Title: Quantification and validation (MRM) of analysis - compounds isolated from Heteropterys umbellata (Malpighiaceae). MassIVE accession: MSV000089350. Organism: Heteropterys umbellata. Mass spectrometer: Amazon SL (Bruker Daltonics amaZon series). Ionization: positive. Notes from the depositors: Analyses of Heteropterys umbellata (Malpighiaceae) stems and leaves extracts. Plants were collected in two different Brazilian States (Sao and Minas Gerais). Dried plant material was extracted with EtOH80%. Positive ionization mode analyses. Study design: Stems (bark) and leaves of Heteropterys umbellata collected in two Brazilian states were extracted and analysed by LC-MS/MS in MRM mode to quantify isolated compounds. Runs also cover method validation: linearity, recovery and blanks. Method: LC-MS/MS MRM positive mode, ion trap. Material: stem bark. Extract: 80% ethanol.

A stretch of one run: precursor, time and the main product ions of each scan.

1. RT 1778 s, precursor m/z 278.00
Ion m/z | 275.74 | 276.12 | 277.99 | 278.15
I(rel) | 2 | 27 | 100 | 40

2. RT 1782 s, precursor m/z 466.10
Ion m/z | 465.36 | 465.96 | 466.20
I(rel) | 25 | 88 | 100

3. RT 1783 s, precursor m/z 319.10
Ion m/z | 317.13 | 318.97 | 319.26
I(rel) | 33 | 100 | 43

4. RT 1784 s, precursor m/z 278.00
Ion m/z | 275.74 | 276.10 | 278.00 | 278.19
I(rel) | 2 | 21 | 100 | 35

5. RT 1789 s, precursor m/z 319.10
Ion m/z | 318.10 | 319.13 | 319.27
I(rel) | 37 | 100 | 26

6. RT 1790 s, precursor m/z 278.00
Ion m/z | 276.15 | 278.01 | 278.20
I(rel) | 16 | 100 | 21

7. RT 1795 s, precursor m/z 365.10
Ion m/z | 365.09 | 365.34
I(rel) | 100 | 67

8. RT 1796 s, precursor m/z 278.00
Ion m/z | 276.20 | 276.43 | 278.02 | 278.23
I(rel) | 22 | 7 | 100 | 6

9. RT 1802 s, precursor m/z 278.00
Ion m/z | 276.17 | 278.03 | 278.21
I(rel) | 100 | 86 | 21

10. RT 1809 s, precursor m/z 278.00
Ion m/z | 273.87 | 276.16 | 278.17
I(rel) | 3 | 100 | 29

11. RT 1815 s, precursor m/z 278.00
Ion m/z | 273.87 | 276.15 | 278.00 | 278.28
I(rel) | 5 | 21 | 100 | 20

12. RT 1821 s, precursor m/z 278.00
Ion m/z | 276.22 | 277.96 | 278.09 | 278.34
I(rel) | 18 | 100 | 19 | 15

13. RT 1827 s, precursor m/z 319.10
Ion m/z | 317.14 | 318.81 | 319.14
I(rel) | 33 | 23 | 100

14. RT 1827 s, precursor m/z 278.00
Ion m/z | 276.16 | 276.43 | 277.86 | 278.08 | 278.31
I(rel) | 38 | 24 | 100 | 76 | 5

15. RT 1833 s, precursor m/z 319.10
Ion m/z | 317.14 | 319.18
I(rel) | 68 | 100

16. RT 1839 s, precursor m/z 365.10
Ion m/z | 363.19 | 365.24
I(rel) | 100 | 61

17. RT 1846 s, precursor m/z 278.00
Ion m/z | 275.81 | 276.08 | 276.34 | 278.02 | 278.23
I(rel) | 21 | 71 | 50 | 100 | 56

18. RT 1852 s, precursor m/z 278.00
Ion m/z | 276.06 | 276.35 | 278.18
I(rel) | 41 | 27 | 100

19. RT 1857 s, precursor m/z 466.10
Ion m/z | 464.01
I(rel) | 100

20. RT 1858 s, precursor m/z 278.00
Ion m/z | 276.12 | 278.07 | 278.26
I(rel) | 11 | 100 | 16

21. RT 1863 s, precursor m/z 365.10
Ion m/z | 363.18 | 365.16
I(rel) | 4 | 100

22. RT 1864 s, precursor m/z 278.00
Ion m/z | 276.14 | 277.75 | 278.10
I(rel) | 55 | 36 | 100

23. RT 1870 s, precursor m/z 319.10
Ion m/z | 316.99 | 319.08 | 319.29
I(rel) | 5 | 100 | 5

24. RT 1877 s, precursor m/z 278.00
Ion m/z | 276.03 | 276.43 | 278.13 | 278.28
I(rel) | 21 | 13 | 100 | 8

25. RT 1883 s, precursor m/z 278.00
Ion m/z | 277.16 | 278.13
I(rel) | 100 | 24

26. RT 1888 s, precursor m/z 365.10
Ion m/z | 362.90 | 363.17 | 365.20
I(rel) | 54 | 5 | 100

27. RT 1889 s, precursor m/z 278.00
Ion m/z | 275.97 | 278.22
I(rel) | 26 | 100

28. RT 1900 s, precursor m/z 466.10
Ion m/z | 464.29 | 466.29
I(rel) | 48 | 100

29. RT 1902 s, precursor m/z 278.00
Ion m/z | 276.13 | 278.05 | 278.26
I(rel) | 60 | 100 | 22

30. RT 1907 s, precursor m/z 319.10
Ion m/z | 319.08
I(rel) | 100

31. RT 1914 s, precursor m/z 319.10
Ion m/z | 317.09 | 319.10 | 319.34
I(rel) | 5 | 100 | 3

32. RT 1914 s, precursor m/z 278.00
Ion m/z | 276.15 | 276.36 | 277.98 | 278.33
I(rel) | 100 | 30 | 88 | 85

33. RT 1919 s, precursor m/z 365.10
Ion m/z | 363.15 | 363.34 | 365.18
I(rel) | 6 | 5 | 100

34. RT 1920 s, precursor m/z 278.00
Ion m/z | 276.13 | 276.34 | 278.02 | 278.30
I(rel) | 95 | 17 | 100 | 32

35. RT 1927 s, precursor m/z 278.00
Ion m/z | 276.18 | 278.00 | 278.23
I(rel) | 90 | 100 | 32

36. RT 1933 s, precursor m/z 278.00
Ion m/z | 276.23 | 277.91 | 278.18 | 278.29
I(rel) | 100 | 50 | 56 | 11

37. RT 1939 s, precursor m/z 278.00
Ion m/z | 276.21 | 276.32 | 278.11 | 278.30
I(rel) | 100 | 11 | 78 | 21

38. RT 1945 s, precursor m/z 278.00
Ion m/z | 276.20 | 277.92 | 278.14
I(rel) | 100 | 86 | 42

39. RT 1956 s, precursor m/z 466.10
Ion m/z | 464.08 | 465.96
I(rel) | 12 | 100

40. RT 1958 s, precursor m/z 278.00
Ion m/z | 275.43 | 278.02 | 278.21
I(rel) | 7 | 100 | 38

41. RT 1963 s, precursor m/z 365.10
Ion m/z | 363.14 | 365.18 | 365.43
I(rel) | 8 | 100 | 25

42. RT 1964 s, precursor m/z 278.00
Ion m/z | 275.43 | 276.21 | 278.17
I(rel) | 8 | 53 | 100

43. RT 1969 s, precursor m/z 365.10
Ion m/z | 363.13 | 365.19
I(rel) | 25 | 100

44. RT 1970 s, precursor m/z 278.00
Ion m/z | 276.20 | 278.16
I(rel) | 69 | 100

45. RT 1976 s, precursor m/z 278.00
Ion m/z | 276.17 | 278.08 | 278.21
I(rel) | 11 | 100 | 8

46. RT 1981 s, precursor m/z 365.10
Ion m/z | 362.86 | 363.25 | 365.20
I(rel) | 16 | 24 | 100

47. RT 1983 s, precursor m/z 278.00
Ion m/z | 276.18 | 278.07
I(rel) | 17 | 100

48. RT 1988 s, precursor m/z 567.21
Ion m/z | 197.03 | 211.07 | 271.07 | 285.12 | 311.21 | 345.23 | 346.10 | 419.18 | 493.18 | 548.94
I(rel) | 24 | 52 | 72 | 28 | 32 | 24 | 27 | 64 | 100 | 25

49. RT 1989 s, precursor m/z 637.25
Ion m/z | 294.08 | 329.12 | 341.10 | 345.16 | 357.10 | 477.15 | 563.32 | 583.31 | 601.30 | 619.37
I(rel) | 38 | 44 | 93 | 44 | 56 | 46 | 43 | 50 | 38 | 100

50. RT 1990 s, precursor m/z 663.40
Ion m/z | 255.14 | 271.08 | 293.16 | 315.19 | 325.15 | 341.16 | 345.82 | 387.13 | 401.18 | 441.21
I(rel) | 69 | 54 | 57 | 56 | 100 | 83 | 56 | 73 | 78 | 65

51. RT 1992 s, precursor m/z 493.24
Ion m/z | 197.07 | 210.95 | 271.08 | 284.94 | 287.07 | 345.32 | 345.73 | 359.07 | 385.07 | 473.95
I(rel) | 50 | 44 | 88 | 21 | 51 | 100 | 12 | 66 | 57 | 44

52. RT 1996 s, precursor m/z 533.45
Ion m/z | 197.06 | 211.09 | 250.98 | 253.07 | 255.07 | 293.11 | 311.13 | 373.14 | 459.22 | 497.19
I(rel) | 86 | 88 | 53 | 100 | 88 | 58 | 64 | 71 | 64 | 66

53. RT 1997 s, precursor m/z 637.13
Ion m/z | 197.08 | 267.09 | 283.00 | 285.04 | 341.29 | 563.33 | 583.33 | 591.40 | 618.40 | 619.48
I(rel) | 53 | 50 | 69 | 59 | 47 | 45 | 50 | 52 | 82 | 100

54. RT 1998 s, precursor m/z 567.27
Ion m/z | 209.10 | 211.03 | 271.08 | 285.04 | 323.20 | 345.05 | 362.16 | 419.18 | 453.36 | 479.24
I(rel) | 57 | 93 | 95 | 64 | 44 | 70 | 43 | 100 | 43 | 42

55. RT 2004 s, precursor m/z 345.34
Ion m/z | 123.25 | 240.94 | 271.04 | 271.37 | 271.91 | 283.18 | 326.21 | 327.18 | 327.54 | 345.10
I(rel) | 23 | 25 | 100 | 36 | 23 | 23 | 24 | 84 | 25 | 86

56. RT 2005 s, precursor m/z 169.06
Ion m/z | 81.60 | 109.33 | 109.70 | 110.40 | 123.29 | 123.72 | 141.20 | 151.11 | 151.43 | 169.07
I(rel) | 7 | 100 | 20 | 7 | 19 | 5 | 19 | 20 | 4 | 5

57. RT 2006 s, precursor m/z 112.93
Ion m/z | 67.70 | 68.19 | 85.65 | 95.55 | 111.35 | 113.28
I(rel) | 2 | 3 | 6 | 2 | 66 | 100
